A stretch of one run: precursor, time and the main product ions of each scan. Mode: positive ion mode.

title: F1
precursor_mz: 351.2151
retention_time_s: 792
productMz: [351.213,120.081,101.060,123.080,105.070,95.086,151.111,93.070,107.086,81.070,349.199,91.055,86.097,71.086,121.101,131.086,69.070,119.085]
i: [1000,549,546,493,481,467,450,444,403,400,388,360,350,335,334,326,324,321]

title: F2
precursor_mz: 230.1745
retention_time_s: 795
productMz: [195.138,137.096,177.127,121.101,149.132,196.141,119.086,111.081,109.101,135.117,153.127,178.130,129.055,138.099,159.116,155.106,107.086,148.086]
i: [1000,570,504,434,373,157,129,110,107,104,80,75,73,66,63,62,57,56]

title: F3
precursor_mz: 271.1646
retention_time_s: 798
productMz: [157.097,225.159,141.102,158.100,187.107,226.163,69.071]
i: [1000,344,150,73,58,56,55]

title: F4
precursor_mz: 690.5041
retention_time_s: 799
productMz: [95.086,81.070,71.086,57.071,83.086,69.070,109.101,67.055,85.102,97.101,121.101,135.117,123.117,111.117,93.070,107.086,55.055,549.485]
i: [1000,839,696,641,627,541,518,503,484,465,399,310,268,186,179,173,170,156]

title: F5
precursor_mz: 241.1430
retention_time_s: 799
productMz: [139.075,111.081,195.137,140.078,121.101,123.080,109.101,95.086,179.143,69.070,161.132,113.060,83.086,123.117]
i: [1000,429,195,93,90,62,57,57,49,45,44,43,43,40]

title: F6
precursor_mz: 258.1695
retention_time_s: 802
productMz: [139.075,195.137,111.080,196.141,223.132,140.078,151.148,57.071,241.142]
i: [1000,886,141,132,117,91,66,48,46]

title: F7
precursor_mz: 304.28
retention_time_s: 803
productMz: [191.081,259.143,263.124,122.081,304.284,192.084,175.086,221.091,260.147,264.128]
i: [1000,435,254,126,106,72,71,55,47,42]

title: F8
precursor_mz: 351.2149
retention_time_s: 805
productMz: [351.213,173.080,95.086,105.070,123.080,81.070,349.200,93.070,119.085,131.085,205.158,69.070,107.086,203.106,91.055,79.055,109.065,230.139]
i: [1000,685,452,450,447,414,390,364,340,337,329,326,324,323,303,297,294,283]

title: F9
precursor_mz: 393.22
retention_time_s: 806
productMz: [149.023,393.225,150.026,375.214,357.145,391.206,167.033,301.083,155.010,155.070,359.143,101.060,119.070]
i: [1000,428,149,94,90,77,58,58,51,47,44,42,42]

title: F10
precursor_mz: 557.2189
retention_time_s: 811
productMz: [281.099,195.062,367.135,299.109,213.073,385.146,282.102,453.172,471.183,368.139,557.218,196.065,198.974,386.150]
i: [1000,716,431,413,295,188,154,109,99,90,66,60,54,45]

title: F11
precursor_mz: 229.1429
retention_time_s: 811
productMz: [151.111,135.080,123.117,107.086,109.065,193.122,147.117,125.096,175.111,143.106,85.065,123.080,165.127,83.086,109.101,121.101,81.070,152.115]
i: [1000,854,631,496,449,440,397,367,367,302,300,271,241,210,203,182,143,143]

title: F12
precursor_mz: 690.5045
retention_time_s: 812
productMz: [95.086,81.070,71.086,57.071,83.086,69.070,109.101,67.055,97.101,85.102,121.101,135.117,123.117,55.055,549.487,137.132,111.117,93.070]
i: [1000,851,726,704,680,553,528,506,481,439,399,330,290,187,170,165,160,159]

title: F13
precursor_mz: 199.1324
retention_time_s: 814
productMz: [125.060,57.071,97.065,79.055,157.083,83.050,126.063,74.097,100.076,146.961,83.086,69.070,199.130,181.122]
i: [1000,424,147,136,97,91,79,65,63,58,50,49,48,41]

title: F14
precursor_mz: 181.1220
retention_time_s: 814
productMz: [125.060,57.071,123.080,97.065,79.055,83.050,98.984,121.101,56.966,153.138,95.086,123.117,81.070,107.086,179.064,116.972,113.964,126.063]
i: [1000,903,494,454,426,255,242,202,175,174,148,136,117,115,107,90,89,85]

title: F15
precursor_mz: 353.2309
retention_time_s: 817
productMz: [93.070,230.140,95.086,119.086,81.070,123.080,69.070,107.086,105.070,121.101,83.086,97.065,67.055,86.097,79.055,91.054,109.101,131.085]
i: [1000,929,891,829,812,773,765,725,688,646,640,615,613,613,594,572,567,538]

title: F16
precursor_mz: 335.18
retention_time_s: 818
productMz: [335.182,333.166,119.085,93.070,131.085,95.086,105.070,277.140,133.101,81.070,123.080,121.101,107.086,273.182,79.055,117.070,149.070,293.172]
i: [1000,185,144,139,137,135,127,126,118,113,109,105,97,93,84,83,79,78]

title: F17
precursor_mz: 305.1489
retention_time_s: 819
productMz: [259.144,231.149,86.097,146.060,257.128,120.081,245.940,191.081,260.146,232.152,113.060,81.070,105.070,258.132,95.086,99.081,69.071,109.101]
i: [1000,896,696,369,276,218,210,192,188,158,137,124,113,112,107,104,102,85]

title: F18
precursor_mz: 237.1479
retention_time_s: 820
productMz: [105.070,137.096,105.034,135.117,159.117,123.081,59.050,163.075,119.086,109.101,57.071,107.086,122.096,179.106,95.086,148.075,121.101,177.127]
i: [1000,669,579,550,542,412,410,337,291,251,250,248,241,239,237,235,229,208]

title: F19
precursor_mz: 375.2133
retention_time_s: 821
productMz: [375.213,373.199,95.086,109.101,69.070,121.101,149.132,83.086,105.070,125.096,93.070,81.070,123.081,113.060,107.086,111.081,57.071,123.117]
i: [1000,167,161,158,139,126,123,110,107,106,105,103,101,93,91,90,87,84]

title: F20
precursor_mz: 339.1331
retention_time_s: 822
productMz: [120.081,146.060,265.133,293.127,89.060,85.102,69.070,121.084,294.130,95.086,266.136,83.086,81.070,133.086,109.101,222.127,107.086,123.080]
i: [1000,374,341,315,248,115,93,87,84,75,73,70,65,63,57,56,52,52]

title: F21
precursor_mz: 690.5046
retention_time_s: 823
productMz: [95.086,81.070,71.086,57.071,83.086,69.070,109.101,97.101,67.055,85.102,121.101,135.117,123.117,280.263,93.070,55.055,137.132,111.117]
i: [1000,824,731,699,653,593,554,515,503,479,375,317,275,193,183,179,161,159]

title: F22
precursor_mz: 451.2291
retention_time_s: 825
productMz: [451.229,395.166,396.170,352.149,183.063,333.166,394.158,101.071]
i: [1000,199,43,12,11,11,11,9]

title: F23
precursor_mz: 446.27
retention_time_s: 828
productMz: [237.111,293.174,411.237,259.168,209.117,238.115,355.174,412.240,107.967,294.177,260.172,133.065]
i: [1000,318,311,208,159,156,103,80,76,67,51,41]

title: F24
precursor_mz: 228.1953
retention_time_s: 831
productMz: [95.086,109.101,83.086,123.080,81.070,67.055,175.148,69.070,97.101,121.101,123.117,107.086,133.101,109.065,93.070,57.071,119.086,135.080]
i: [1000,635,469,409,406,267,265,252,247,205,197,187,176,176,156,137,134,134]

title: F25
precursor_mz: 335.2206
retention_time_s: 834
productMz: [129.054,111.044,101.060,153.127,135.117,95.086,105.070,93.070,81.070,147.065,107.086,123.080,69.070,97.065,131.085,67.055,119.086,145.101]
i: [1000,889,885,773,693,585,581,538,535,515,486,486,418,414,401,394,391,368]

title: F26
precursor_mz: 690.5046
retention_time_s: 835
productMz: [95.086,81.070,83.086,57.071,71.086,69.071,109.101,97.101,67.055,85.102,121.101,135.117,123.117,55.055,549.488,93.070,111.117,137.132]
i: [1000,757,684,672,659,545,508,476,455,445,341,332,270,186,174,173,156,151]

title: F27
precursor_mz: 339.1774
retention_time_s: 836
productMz: [339.177,95.086,69.070,81.070,83.086,123.080,109.101,121.101,107.086,93.070,67.055,109.065,137.096,135.117,97.102,55.055,57.071,221.117]
i: [1000,955,900,877,856,793,715,601,574,524,466,458,453,451,438,406,402,387]

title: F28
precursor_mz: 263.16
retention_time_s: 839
productMz: [245.940,263.161,157.122,246.944,149.023]
i: [1000,363,105,67,41]

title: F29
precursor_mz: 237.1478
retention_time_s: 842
productMz: [179.106,137.096,123.080,221.096,121.101,95.086,107.086,147.117,109.101,165.054,57.071,119.086,159.117,180.110,133.101,177.127,135.117,105.070]
i: [1000,741,337,294,201,167,164,152,150,144,136,131,123,119,114,107,106,102]

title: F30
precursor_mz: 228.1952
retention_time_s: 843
productMz: [95.086,123.080,109.101,83.086,81.070,175.148,97.101,67.055,121.101,109.065,69.070,149.096,133.101,169.086,119.086,123.117,93.070,135.080]
i: [1000,684,624,457,394,337,281,277,268,236,225,215,172,171,163,135,135,127]

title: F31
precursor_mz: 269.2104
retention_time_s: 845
productMz: [95.086,109.101,81.070,121.101,97.065,107.086,83.086,123.081,69.070,135.117,149.132,133.101,93.070,67.055,123.117,137.096,147.117,57.071]
i: [1000,811,716,625,617,526,462,446,414,410,405,376,368,366,337,317,315,309]

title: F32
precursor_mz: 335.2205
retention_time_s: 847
productMz: [291.112,93.070,105.070,81.070,335.219,131.085,123.080,119.086,95.086,67.055,121.101,107.086,91.055,109.101,133.101,145.101,79.055,69.070]
i: [1000,871,856,842,802,766,763,726,722,719,693,637,551,548,541,524,474,469]

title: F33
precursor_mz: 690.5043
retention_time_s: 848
productMz: [95.086,81.070,71.086,57.071,83.086,69.070,85.102,109.101,67.055,97.101,121.101,135.117,123.117,93.070,55.055,111.117,280.262,549.485]
i: [1000,796,664,659,657,561,476,463,441,437,376,294,284,187,183,174,171,166]

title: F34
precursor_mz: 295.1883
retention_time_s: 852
productMz: [95.086,123.080,135.080,109.101,107.086,121.101,81.070,67.055,137.096,57.071,293.171,277.177,83.086,97.065,125.096,119.086,135.117,69.070]
i: [1000,655,607,383,343,305,273,243,242,239,218,217,213,208,201,198,185,184]

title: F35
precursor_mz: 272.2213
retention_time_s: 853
productMz: [95.086,109.101,121.101,191.179,254.211,69.070,135.117,208.205,81.070,83.086,149.132,107.086,123.117,151.148,105.070,57.071,232.068,97.101]
i: [1000,890,706,683,648,569,522,489,478,445,430,426,401,379,358,347,314,292]

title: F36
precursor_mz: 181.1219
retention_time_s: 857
productMz: [111.044,123.080,135.117,125.060,107.086,98.984,95.086,135.080,181.122,121.101,93.070,153.138,145.101,163.111,81.070,116.972,55.055,179.063]
i: [1000,341,339,301,293,271,263,229,225,205,199,178,177,164,162,143,142,132]

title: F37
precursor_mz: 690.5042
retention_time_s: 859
productMz: [95.086,81.070,83.086,71.086,57.071,69.070,109.101,85.102,67.055,97.101,121.101,135.117,123.117,111.117,93.070,55.055,280.263,549.486]
i: [1000,830,708,704,673,582,534,489,475,459,389,314,285,193,183,179,179,177]

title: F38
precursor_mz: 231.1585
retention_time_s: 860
productMz: [117.091,87.081,99.081,69.070,105.070,185.153,148.087,129.055,147.065,190.096,107.060,149.070,111.044,189.113,57.071,101.060,124.087,81.070]
i: [1000,849,846,620,609,452,266,220,163,111,111,108,107,105,102,101,97,77]

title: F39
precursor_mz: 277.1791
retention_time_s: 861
productMz: [137.059,149.023,111.044,81.070,138.063,95.086,109.065,175.112]
i: [1000,264,113,103,85,47,46,41]

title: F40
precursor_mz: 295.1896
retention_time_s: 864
productMz: [137.059,111.044,277.863,138.063,81.070,123.080,121.101,231.174,203.179,161.096,95.086,135.117,147.117,109.101,149.096,175.112,107.086,277.179]
i: [1000,123,100,80,74,70,68,65,61,61,61,55,54,52,47,45,43,42]

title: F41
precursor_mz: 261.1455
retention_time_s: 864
productMz: [123.042,261.149,203.104,123.080,161.094,124.045,58.066,95.086,137.096,105.070,57.071]
i: [1000,930,147,120,118,54,51,43,43,41,40]

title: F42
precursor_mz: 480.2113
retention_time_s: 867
productMz: [299.138,462.201,452.217,392.196,300.141,273.123,463.204,271.143,453.220,389.172,330.158,101.071,393.200,403.188,434.207]
i: [1000,385,347,224,214,189,139,125,113,113,87,68,63,45,43]

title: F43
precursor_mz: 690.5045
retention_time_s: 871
productMz: [95.086,81.070,71.086,57.071,83.086,69.070,109.101,85.102,97.102,67.055,121.101,135.117,123.117,111.117,55.055,280.263,549.487,93.070]
i: [1000,771,663,649,618,538,466,457,440,412,337,285,272,174,165,164,163,154]

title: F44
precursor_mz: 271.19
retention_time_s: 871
productMz: [195.138,271.187,255.158,196.141]
i: [1000,360,354,45]

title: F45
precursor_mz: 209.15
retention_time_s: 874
productMz: [168.076,150.066,209.153]
i: [1000,183,128]

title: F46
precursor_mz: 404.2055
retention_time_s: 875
productMz: [105.070,121.065,69.034,106.073,129.055,93.070,111.044,147.065,83.050,122.068,85.029]
i: [1000,503,166,92,84,77,60,54,54,50,48]

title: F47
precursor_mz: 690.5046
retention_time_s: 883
productMz: [95.086,81.070,71.086,83.086,57.071,69.070,97.101,85.102,109.101,67.055,121.101,135.117,123.117,111.117,55.055,549.486,93.070,280.262]
i: [1000,792,753,694,674,605,497,493,479,468,407,292,268,198,181,178,178,159]

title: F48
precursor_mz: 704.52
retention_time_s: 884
productMz: [95.086,81.070,57.071,71.086,83.086,69.070,109.101,85.102,67.055,97.101,121.101,184.073,135.117,123.117,55.055,93.070,294.278,563.502]
i: [1000,735,640,618,613,549,521,444,435,381,278,273,264,188,177,175,154,152]

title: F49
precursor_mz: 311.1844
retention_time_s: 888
productMz: [57.071,109.101,97.065,123.080,121.101,95.086,209.117,265.179,69.070,137.096,209.153,237.112,81.070,107.086,149.096,119.086,83.086,133.101]
i: [1000,337,330,310,293,279,271,266,250,218,218,216,206,204,200,199,173,165]

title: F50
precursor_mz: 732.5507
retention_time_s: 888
productMz: [184.073,95.086,81.070,69.071,83.086,109.101,97.101,57.071,71.086,67.055,85.102,121.101,135.117,55.055,123.117,86.097,93.070,111.117]
i: [1000,835,588,532,530,443,421,359,353,346,256,246,197,181,163,140,135,133]

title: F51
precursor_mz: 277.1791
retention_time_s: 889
productMz: [235.168,277.179,236.172,57.071,179.106]
i: [1000,354,179,83,73]

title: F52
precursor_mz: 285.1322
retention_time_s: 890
productMz: [107.049,71.050,267.122,83.050,101.060,108.053,119.070,159.080]
i: [1000,202,161,148,123,78,57,42]

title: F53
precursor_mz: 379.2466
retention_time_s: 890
productMz: [219.174,163.111,220.177,323.184,161.080,83.050,149.059,267.122,101.060]
i: [1000,293,175,168,102,64,48,48,42]

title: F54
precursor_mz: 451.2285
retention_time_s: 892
productMz: [377.156,349.161,183.062,378.160,169.047,109.026,127.036,257.150,350.165,418.231,337.088,219.174,376.186,98.984,451.226,111.042,419.202,95.086]
i: [1000,681,585,299,275,168,154,134,114,102,94,91,72,59,59,57,55,53]

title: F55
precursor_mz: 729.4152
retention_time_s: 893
productMz: [333.166,419.239,334.169,420.243]
i: [1000,454,171,108]

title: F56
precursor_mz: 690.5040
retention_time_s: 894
productMz: [95.086,81.070,83.086,57.071,71.086,69.070,109.101,67.055,97.101,85.102,121.101,135.117,123.117,55.055,280.263,111.117,93.070,137.132]
i: [1000,828,713,705,690,579,520,492,482,457,404,333,294,191,185,176,163,160]

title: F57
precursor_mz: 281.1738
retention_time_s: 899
productMz: [281.174,149.023,57.071,150.026,109.101,95.086,121.101,81.070,69.070,107.086,83.086,123.080,165.091,163.111,123.117,137.096,161.096,207.101]
i: [1000,944,211,188,173,133,107,88,85,78,74,72,68,64,62,59,58,57]

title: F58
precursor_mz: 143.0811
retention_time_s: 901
productMz: [101.071,85.040,100.076,79.018,88.024,59.061,60.045,143.081,84.045,121.966,102.074]
i: [1000,692,386,363,279,164,125,78,65,57,42]

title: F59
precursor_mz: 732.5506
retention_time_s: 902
productMz: [184.073,95.086,81.070,83.086,69.070,109.101,97.101,57.071,71.086,67.055,85.102,121.101,135.117,123.117,55.055,111.117,93.070,86.097]
i: [1000,816,589,521,514,442,398,388,375,345,282,253,202,184,169,149,147,125]

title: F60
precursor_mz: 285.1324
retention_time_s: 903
productMz: [107.049,71.050,267.121,83.050,109.101,95.086,101.060,57.071,105.070,69.070,81.070,108.052,121.101,83.086,123.080,88.076,123.117,119.070]
i: [1000,207,157,153,146,139,126,94,94,81,78,75,70,65,65,64,62,60]

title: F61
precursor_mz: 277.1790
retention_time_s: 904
productMz: [235.169,149.023,277.179,236.172,57.071,107.967,275.161,179.106]
i: [1000,680,365,162,149,73,66,65]

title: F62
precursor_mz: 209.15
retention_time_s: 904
productMz: [168.076,150.066,209.153,169.080]
i: [1000,174,129,40]

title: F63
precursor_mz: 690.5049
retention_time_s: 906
productMz: [95.086,81.070,71.086,57.071,83.086,69.070,109.101,85.102,97.102,121.101,67.055,135.117,123.117,55.055,111.117,280.263,549.485,93.070]
i: [1000,836,759,727,665,587,507,469,457,429,417,323,301,201,197,179,174,172]

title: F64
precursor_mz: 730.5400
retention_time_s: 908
productMz: [589.518,184.073,590.521,591.533,265.252,294.278,339.288,163.148,151.148,308.294,247.241,233.225,325.273]
i: [1000,476,462,336,145,79,65,56,56,55,53,51,47]

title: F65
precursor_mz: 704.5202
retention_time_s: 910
productMz: [95.086,81.070,71.086,57.071,83.086,69.070,109.101,67.055,85.102,97.101,121.101,184.073,135.117,123.117,93.070,55.055,107.086,563.502]
i: [1000,702,601,567,559,551,470,410,409,387,299,281,248,206,174,161,141,141]

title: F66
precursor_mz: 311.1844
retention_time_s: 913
productMz: [209.117,237.111,210.120,57.071,153.054,238.115,181.049]
i: [1000,370,154,97,67,61,52]

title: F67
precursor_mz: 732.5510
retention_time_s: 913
productMz: [184.073,95.086,81.070,83.086,69.070,97.101,109.101,57.071,71.086,67.055,85.102,121.101,135.117,123.117,93.070,55.055,107.086,111.117]
i: [1000,854,655,539,510,458,453,400,399,384,261,254,201,181,165,157,132,131]

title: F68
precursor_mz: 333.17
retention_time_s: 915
productMz: [333.166,98.984,277.104,176.989]
i: [1000,517,46,37]

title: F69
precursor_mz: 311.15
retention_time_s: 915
productMz: [209.117,237.111,238.115,210.120,255.122,181.049,311.146]
i: [1000,971,160,144,99,49,41]

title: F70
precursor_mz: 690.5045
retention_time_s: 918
productMz: [95.086,81.070,71.086,57.071,83.086,69.071,109.101,85.102,97.101,67.055,121.101,135.117,123.117,111.117,280.262,93.070,549.487,55.055]
i: [1000,783,696,686,637,621,482,465,445,442,353,325,291,188,172,172,164,158]

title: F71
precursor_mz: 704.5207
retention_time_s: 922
productMz: [95.086,81.070,57.071,83.086,71.086,69.070,109.101,67.055,85.102,97.101,184.073,121.101,135.117,123.117,93.070,294.278,55.055,563.500]
i: [1000,716,603,601,583,563,461,456,422,389,294,256,230,211,182,170,162,155]

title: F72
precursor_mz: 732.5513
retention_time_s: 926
productMz: [184.073,95.086,81.070,83.086,69.070,97.101,109.101,57.071,67.055,71.086,85.102,121.101,135.117,123.117,55.055,111.117,93.070,107.086]
i: [1000,944,637,579,523,462,449,393,381,371,287,255,208,206,183,163,161,128]

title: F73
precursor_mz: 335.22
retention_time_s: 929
productMz: [335.217,333.202,201.163,333.164,109.101,95.086,81.070,93.070,123.080,105.070,121.101,107.086,149.071,299.200,317.208,119.085,131.085,145.101]
i: [1000,243,228,192,189,173,172,167,166,159,148,132,132,122,119,119,118,115]

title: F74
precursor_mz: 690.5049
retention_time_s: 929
productMz: [95.086,81.070,71.086,57.071,83.086,69.070,109.101,85.102,67.055,97.102,121.101,135.117,123.117,280.263,55.055,111.117,93.070,549.485]
i: [1000,868,720,717,680,570,532,507,498,489,393,300,295,188,183,177,177,164]

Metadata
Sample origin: Nostoc punctiforme
MS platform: Q Exactive
Preparation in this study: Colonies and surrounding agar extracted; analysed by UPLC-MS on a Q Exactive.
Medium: BG110 agar (no nitrogen)
Strain: ATCC 29133 (PCC 73102)
Genotype: wild type
Extract: colony and surrounding agar
Project: Nostoc punctiforme ATCC 29133
